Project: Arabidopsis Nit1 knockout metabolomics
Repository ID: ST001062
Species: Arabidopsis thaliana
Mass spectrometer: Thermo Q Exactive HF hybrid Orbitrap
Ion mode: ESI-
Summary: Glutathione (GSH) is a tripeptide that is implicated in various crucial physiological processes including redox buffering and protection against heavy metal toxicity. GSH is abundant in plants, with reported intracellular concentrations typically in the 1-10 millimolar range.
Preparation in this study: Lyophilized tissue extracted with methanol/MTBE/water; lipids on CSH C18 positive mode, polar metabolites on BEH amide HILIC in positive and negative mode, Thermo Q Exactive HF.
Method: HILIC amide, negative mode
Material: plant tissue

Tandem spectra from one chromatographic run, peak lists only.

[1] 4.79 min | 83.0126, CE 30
Peak m/z:
55.0176 62.9976 80.8269 83.0126
relative abundance:
72 7 4 100

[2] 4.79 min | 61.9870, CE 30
Peak m/z:
61.9870
relative abundance:
100

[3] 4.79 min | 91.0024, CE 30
Peak m/z:
69.1043
relative abundance:
100

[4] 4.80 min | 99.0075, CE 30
Peak m/z:
71.0126 99.0077
relative abundance:
100 9

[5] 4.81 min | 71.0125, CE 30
Peak m/z:
53.0020 68.9968 71.0126
relative abundance:
12 4 100

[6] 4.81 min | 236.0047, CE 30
Peak m/z:
61.9870 142.9976
relative abundance:
100 10

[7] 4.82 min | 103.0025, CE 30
Peak m/z:
59.0125 103.0024
relative abundance:
100 7

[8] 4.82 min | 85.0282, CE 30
Peak m/z:
52.9713 55.0176 57.0332 85.0282
relative abundance:
11 100 73 49

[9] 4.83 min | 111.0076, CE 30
Peak m/z:
55.0176 83.0126 111.0077
relative abundance:
28 100 17

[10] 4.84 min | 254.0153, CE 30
Peak m/z:
61.9870
relative abundance:
100

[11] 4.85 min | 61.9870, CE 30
Peak m/z:
61.9870
relative abundance:
100

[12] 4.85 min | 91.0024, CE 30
Peak m/z:
66.7033 74.2075 77.9615
relative abundance:
100 98 88

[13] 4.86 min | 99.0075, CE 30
Peak m/z:
71.0125 99.0078
relative abundance:
100 12

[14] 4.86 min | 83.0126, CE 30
Peak m/z:
50.5157 53.1969 55.0175 55.9461 83.0126
relative abundance:
7 6 74 5 100

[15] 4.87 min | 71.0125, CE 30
Peak m/z:
53.0019 68.9968 71.0125
relative abundance:
11 4 100

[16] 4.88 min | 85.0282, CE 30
Peak m/z:
53.2919 53.8128 55.0176 57.0334 61.2525 70.2209 79.5653 85.0282
relative abundance:
10 10 100 58 10 10 10 25

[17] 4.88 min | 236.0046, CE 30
Peak m/z:
61.9870 142.9978 215.1046
relative abundance:
100 6 6

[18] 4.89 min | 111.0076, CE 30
Peak m/z:
55.0176 83.0126 111.0077
relative abundance:
25 100 18

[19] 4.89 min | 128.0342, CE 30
Peak m/z:
82.0288 128.0342
relative abundance:
2 100

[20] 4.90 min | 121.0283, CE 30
Peak m/z:
62.2007 68.6414 121.0285
relative abundance:
4 4 100

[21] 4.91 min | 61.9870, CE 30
Peak m/z:
61.9870
relative abundance:
100

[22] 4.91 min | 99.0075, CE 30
Peak m/z:
71.0125 99.0076
relative abundance:
100 10

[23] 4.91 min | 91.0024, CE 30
Peak m/z:
54.9898 55.0702 61.9176 67.0424 68.9881 69.0114 70.9153 71.0167 71.9239 72.0140 72.0427 81.9068 82.8730
relative abundance:
86 91 97 96 85 100 77 88 93 96 92 96 96

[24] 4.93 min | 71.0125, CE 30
Peak m/z:
53.0020 68.9970 71.0125
relative abundance:
9 4 100

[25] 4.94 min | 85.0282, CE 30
Peak m/z:
55.0177 57.0333 68.5318 85.0283
relative abundance:
100 68 15 24

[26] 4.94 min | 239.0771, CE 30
Peak m/z:
74.0118 103.0475 121.0287 122.0318 123.0338 139.1459
relative abundance:
15 17 100 26 32 15

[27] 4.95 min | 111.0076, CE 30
Peak m/z:
55.0176 83.0126 111.0077
relative abundance:
25 100 20

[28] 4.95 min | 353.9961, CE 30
Peak m/z:
57.9743 161.9680
relative abundance:
41 100

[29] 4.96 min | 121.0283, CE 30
Peak m/z:
50.3982 53.8456 60.4469 71.6092 99.2061 121.0284
relative abundance:
2 2 2 2 3 100

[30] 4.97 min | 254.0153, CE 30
Peak m/z:
61.9870
relative abundance:
100

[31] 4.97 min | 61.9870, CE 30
Peak m/z:
61.9870
relative abundance:
100

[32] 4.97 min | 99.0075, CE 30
Peak m/z:
53.0020 71.0126 99.0076
relative abundance:
4 100 11

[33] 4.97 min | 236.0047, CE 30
Peak m/z:
61.9870 142.9978
relative abundance:
100 12

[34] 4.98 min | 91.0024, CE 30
Peak m/z:
50.0219 50.9972 51.0010 56.9280 57.0747 57.9466 61.9052 65.9865 71.0812 86.0206
relative abundance:
94 86 86 83 90 73 91 74 80 100

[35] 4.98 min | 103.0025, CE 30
Peak m/z:
59.0125
relative abundance:
100

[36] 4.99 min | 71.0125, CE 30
Peak m/z:
53.0019 60.9284 68.9970 71.0125
relative abundance:
10 1 4 100

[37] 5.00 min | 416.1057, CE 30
Peak m/z:
74.9897 79.9560 95.9511 96.9589 416.1058
relative abundance:
37 12 38 100 92

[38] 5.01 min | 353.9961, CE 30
Peak m/z:
57.9743 161.9681
relative abundance:
53 100

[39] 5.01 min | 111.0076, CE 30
Peak m/z:
55.0176 83.0126 111.0076
relative abundance:
23 100 18

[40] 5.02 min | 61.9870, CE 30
Peak m/z:
61.9870
relative abundance:
100

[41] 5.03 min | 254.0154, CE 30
Peak m/z:
61.9870
relative abundance:
100

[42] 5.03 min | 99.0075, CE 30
Peak m/z:
53.0019 71.0125 99.0076
relative abundance:
4 100 10

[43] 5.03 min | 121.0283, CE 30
Peak m/z:
82.7617 101.2163 110.5537 117.9321 121.0285
relative abundance:
3 4 4 4 100

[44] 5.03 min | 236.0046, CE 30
Peak m/z:
61.9870 142.9975
relative abundance:
100 10

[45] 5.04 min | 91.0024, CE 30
Peak m/z:
58.9569 61.0233 63.9642 65.0032 70.0471 83.0885
relative abundance:
71 100 75 73 88 71

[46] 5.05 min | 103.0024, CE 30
Peak m/z:
59.0125 103.0028
relative abundance:
100 4

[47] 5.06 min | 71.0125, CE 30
Peak m/z:
53.0020 68.9969 71.0125
relative abundance:
11 3 100

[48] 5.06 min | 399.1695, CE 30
Peak m/z:
67.9331 71.0126 101.0234 196.1793 347.6695 353.1650 399.1720
relative abundance:
39 49 45 47 46 100 51

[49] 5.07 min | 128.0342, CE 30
Peak m/z:
59.1933 128.0342
relative abundance:
1 100

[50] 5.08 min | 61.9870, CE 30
Peak m/z:
61.9870
relative abundance:
100

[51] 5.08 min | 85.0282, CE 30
Peak m/z:
55.0175 55.5239 57.0332 85.0281
relative abundance:
100 18 49 21

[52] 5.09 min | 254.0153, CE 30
Peak m/z:
61.9870
relative abundance:
100

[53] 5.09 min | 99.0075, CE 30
Peak m/z:
71.0126 99.0075
relative abundance:
100 10

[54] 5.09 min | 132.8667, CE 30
Peak m/z:
50.9053 51.0287 71.0126 72.9918 75.0074 115.0025 117.0649 132.8668
relative abundance:
1 1 1 1 1 1 1 100

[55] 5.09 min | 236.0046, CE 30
Peak m/z:
61.9870 142.9976
relative abundance:
100 10

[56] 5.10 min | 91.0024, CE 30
Peak m/z:
90.2232 91.0288
relative abundance:
66 100

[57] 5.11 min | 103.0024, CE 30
Peak m/z:
59.0125
relative abundance:
100

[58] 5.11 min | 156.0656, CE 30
Peak m/z:
114.0549 156.0658
relative abundance:
100 11

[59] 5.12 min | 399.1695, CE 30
Peak m/z:
59.2919 101.0229 203.3526 213.6515 304.2556 353.1641
relative abundance:
11 15 10 100 17 40

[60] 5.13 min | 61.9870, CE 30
Peak m/z:
61.9870
relative abundance:
100
